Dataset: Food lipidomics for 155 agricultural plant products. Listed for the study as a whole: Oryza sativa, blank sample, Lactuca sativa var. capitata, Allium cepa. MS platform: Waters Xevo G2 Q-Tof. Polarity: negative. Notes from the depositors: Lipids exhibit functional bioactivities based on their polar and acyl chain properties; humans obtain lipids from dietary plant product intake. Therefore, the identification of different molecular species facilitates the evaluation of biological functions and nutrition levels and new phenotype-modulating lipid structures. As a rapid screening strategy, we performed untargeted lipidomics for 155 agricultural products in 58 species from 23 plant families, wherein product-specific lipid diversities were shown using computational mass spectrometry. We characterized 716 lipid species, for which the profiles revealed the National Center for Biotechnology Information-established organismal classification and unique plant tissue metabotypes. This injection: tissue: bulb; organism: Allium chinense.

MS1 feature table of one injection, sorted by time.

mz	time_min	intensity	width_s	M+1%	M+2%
182.837	12.89	1.8e2	3	-	-
195.814	12.89	4.5e2	2	-	-
160.843	12.89	4.2e2	2	-	-
187.941	12.89	2.8e2	3	-	-
696.470	12.90	3.2e2	2	-	-
162.839	12.91	4.2e2	4	-	-
322.714	12.92	6.6e2	6	-	-
221.846	12.92	5.4e2	2	-	-
324.713	12.92	2.4e2	1	-	-
100.934	12.93	5.7e2	4	-	-
146.967	12.93	4.7e2	3	-	-
160.840	12.93	3.9e2	1	-	-
123.059	12.94	2.1e2	3	-	-
696.475	12.94	2.3e2	2	-	-
164.837	12.95	2.5e2	8	-	-
299.865	12.95	1.8e2	3	-	-
320.716	12.95	4.8e2	3	-	-
697.485	12.95	3.4e2	3	-	-
304.916	12.95	1.9e2	4	-	-
148.051	12.95	4.9e2	1	-	-
695.466	12.95	4.0e2	2	-	-
142.883	12.96	2.6e2	3	-	-
263.890	12.97	2.8e2	4	-	-
134.033	12.97	2.3e2	3	-	-
673.481	12.98	1.9e2	1	-	-
318.720	12.99	2.5e2	3	-	-
695.471	12.99	2.3e2	3	-	-
142.879	12.99	1.9e2	1	-	-
136.050	12.99	3.1e2	2	-	-
146.963	13.00	5.8e2	5	-	-
324.715	13.00	3.9e2	3	-	-
123.053	13.00	2.1e2	2	-	-
320.715	13.01	4.7e2	3	-	-
158.975	13.01	2.5e2	7	-	-
107.026	13.02	2.3e2	1	-	-
672.475	13.03	3.0e2	2	-	-
130.968	13.03	1.8e2	3	-	-
100.933	13.03	3.7e2	4	-	-
322.711	13.04	5.0e2	3	-	-
324.709	13.04	3.3e2	2	-	-
255.822	13.05	5.6e2	2	-	-
261.889	13.05	2.3e2	3	-	-
132.865	13.05	2.2e2	4	-	-
164.841	13.06	1.9e2	2	-	-
133.016	13.06	2.1e2	2	-	-
137.006	13.06	3.3e2	2	-	-
162.839	13.07	5.8e2	3	-	-
122.037	13.07	2.1e2	3	-	-
320.717	13.08	5.9e2	3	-	-
142.882	13.08	3.0e2	4	-	-
322.712	13.09	3.9e2	3	-	-
162.983	13.09	2.2e2	2	-	-
324.715	13.09	2.3e2	2	-	-
144.878	13.11	3.8e2	2	-	-
141.869	13.11	4.5e2	3	-	-
219.845	13.12	6.8e2	8	-	-
263.893	13.12	3.3e2	1	-	-
221.841	13.13	4.9e2	3	-	-
142.881	13.13	2.8e2	4	-	-
695.463	13.13	2.7e2	1	-	-
144.883	13.14	3.9e2	2	-	-
123.053	13.15	2.6e2	2	-	-
134.037	13.15	2.0e2	2	-	-
174.957	13.16	6.9e2	5	-	-
221.845	13.16	6.7e2	3	-	-
180.920	13.16	4.0e2	2	-	-
261.890	13.17	2.8e2	2	-	-
121.043	13.18	6.2e2	1	-	-
195.815	13.18	3.9e2	2	-	-
255.821	13.18	3.9e2	2	-	-
107.024	13.18	2.3e2	3	-	-
164.835	13.18	2.1e2	2	-	-
187.858	13.18	4.5e2	3	-	-
188.972	13.18	3.0e2	3	-	-
182.839	13.18	2.6e2	3	-	-
210.954	13.18	1.8e2	2	-	-
160.841	13.20	5.7e2	4	-	-
130.967	13.20	1.8e2	3	-	-
134.866	13.21	2.6e2	2	-	-
123.056	13.21	2.0e2	2	-	-
162.836	13.21	3.3e2	4	-	-
122.034	13.22	4.2e2	3	-	-
146.963	13.22	2.2e2	3	-	-
146.938	13.22	2.2e2	2	-	-
320.716	13.22	6.1e2	2	-	-
121.041	13.22	3.2e2	1	-	-
303.943	13.22	2.5e2	2	-	-
142.884	13.22	1.9e2	2	-	-
144.881	13.23	4.5e2	5	-	-
168.885	13.23	2.0e2	2	-	-
134.863	13.23	3.7e2	3	-	-
142.881	13.23	3.4e2	4	-	-
182.837	13.23	2.4e2	2	-	-
106.043	13.24	6.2e2	1	-	-
169.876	13.24	2.1e2	2	-	-
324.710	13.24	5.5e2	1	-	-
197.807	13.24	2.8e2	2	-	-
141.868	13.25	2.3e2	2	-	-
695.473	13.25	2.2e2	3	-	-
191.017	13.25	2.6e2	4	-	-
136.052	13.25	2.4e2	3	-	-
111.010	13.25	2.0e2	2	-	-
262.894	13.26	2.6e2	2	-	-
134.035	13.26	4.4e2	2	-	-
199.807	13.26	2.8e2	3	-	-
210.949	13.26	6.2e2	1	-	-
136.862	13.26	4.6e2	2	-	-
162.843	13.26	3.6e2	2	-	-
166.905	13.26	2.2e2	2	-	-
320.715	13.27	5.8e2	1	-	-
214.881	13.27	2.1e2	5	-	-
199.800	13.27	2.0e2	5	-	-
261.896	13.28	3.1e2	4	-	-
125.872	13.28	1.8e2	3	-	-
182.920	13.29	1.9e2	3	-	-
221.842	13.30	5.7e2	7	-	-
187.863	13.30	5.0e2	2	-	-
174.956	13.30	4.4e2	6	-	-
276.736	13.30	2.8e2	3	-	-
695.468	13.30	2.7e2	2	-	-
255.821	13.31	3.2e2	2	-	-
132.867	13.31	3.9e2	3	-	-
197.810	13.31	3.7e2	3	-	-
144.883	13.32	3.4e2	2	-	-
168.891	13.32	2.0e2	3	-	-
320.715	13.32	5.1e2	3	-	-
318.719	13.32	2.3e2	2	-	-
195.814	13.33	2.9e2	3	-	-
189.855	13.33	2.9e2	5	-	-
278.743	13.33	2.7e2	1	-	-
187.860	13.33	6.4e2	5	-	-
142.879	13.33	2.6e2	1	-	-
297.875	13.33	1.9e2	3	-	-
255.825	13.34	3.3e2	2	-	-
324.709	13.34	2.3e2	5	-	-
197.808	13.35	5.2e2	2	-	-
106.040	13.35	5.2e2	2	-	-
142.881	13.35	2.7e2	2	-	-
166.909	13.35	2.1e2	2	-	-
187.865	13.35	6.1e2	4	-	-
107.023	13.35	3.5e2	1	-	-
160.841	13.35	3.2e2	3	-	-
162.837	13.36	4.0e2	3	-	-
216.880	13.36	3.4e2	2	-	-
145.927	13.37	2.1e2	2	-	-
671.480	13.37	1.8e2	3	-	-
146.967	13.37	2.7e2	2	-	-
195.809	13.37	3.4e2	5	-	-
197.803	13.37	3.3e2	3	-	-
178.973	13.37	2.3e2	2	-	-
320.715	13.38	3.4e2	2	-	-
144.880	13.38	3.0e2	4	-	-
322.716	13.38	5.9e2	9	-	-
261.890	13.38	2.4e2	2	-	-
180.924	13.39	4.7e2	2	-	-
174.960	13.39	3.4e2	3	-	-
210.952	13.39	4.6e2	4	-	-
107.028	13.39	1.9e2	2	-	-
162.838	13.40	3.4e2	2	-	-
221.847	13.41	6.5e2	1	-	-
187.862	13.41	5.2e2	2	-	-
320.722	13.41	5.6e2	3	-	-
160.840	13.41	4.0e2	2	-	-
141.868	13.42	3.1e2	4	-	-
191.025	13.42	2.2e2	2	-	-
124.051	13.42	2.1e2	3	-	-
324.713	13.42	1.9e2	2	-	-
255.822	13.42	2.8e2	5	-	-
257.820	13.42	3.1e2	2	-	-
130.044	13.43	2.6e2	2	-	-
206.971	13.43	2.1e2	4	-	-
219.843	13.43	6.3e2	5	-	-
322.721	13.43	6.0e2	3	-	-
197.810	13.43	4.7e2	2	-	-
146.942	13.44	3.6e2	2	-	-
187.864	13.44	3.6e2	2	-	-
123.057	13.44	3.6e2	2	-	-
133.010	13.45	6.0e2	1	-	-
278.738	13.45	2.8e2	3	-	-
189.860	13.45	3.0e2	4	-	-
106.043	13.45	2.4e2	2	-	-
142.884	13.45	2.1e2	7	-	-
136.862	13.46	4.0e2	1	-	-
182.921	13.46	3.5e2	3	-	-
164.838	13.46	2.2e2	3	-	-
121.044	13.47	4.6e2	3	-	-
174.957	13.47	4.8e2	3	-	-
197.807	13.47	4.3e2	1	-	-
191.018	13.47	2.7e2	3	-	-
187.858	13.47	4.0e2	5	-	-
210.947	13.47	3.2e2	2	-	-
305.949	13.47	2.5e2	3	-	-
148.057	13.47	2.2e2	1	-	-
255.827	13.48	5.0e2	2	-	-
180.928	13.48	3.7e2	2	-	-
214.880	13.48	3.9e2	2	-	-
197.811	13.50	2.4e2	1	-	-
261.887	13.50	1.8e2	1	-	-
137.010	13.50	5.3e2	2	-	-
195.811	13.50	4.5e2	7	-	-
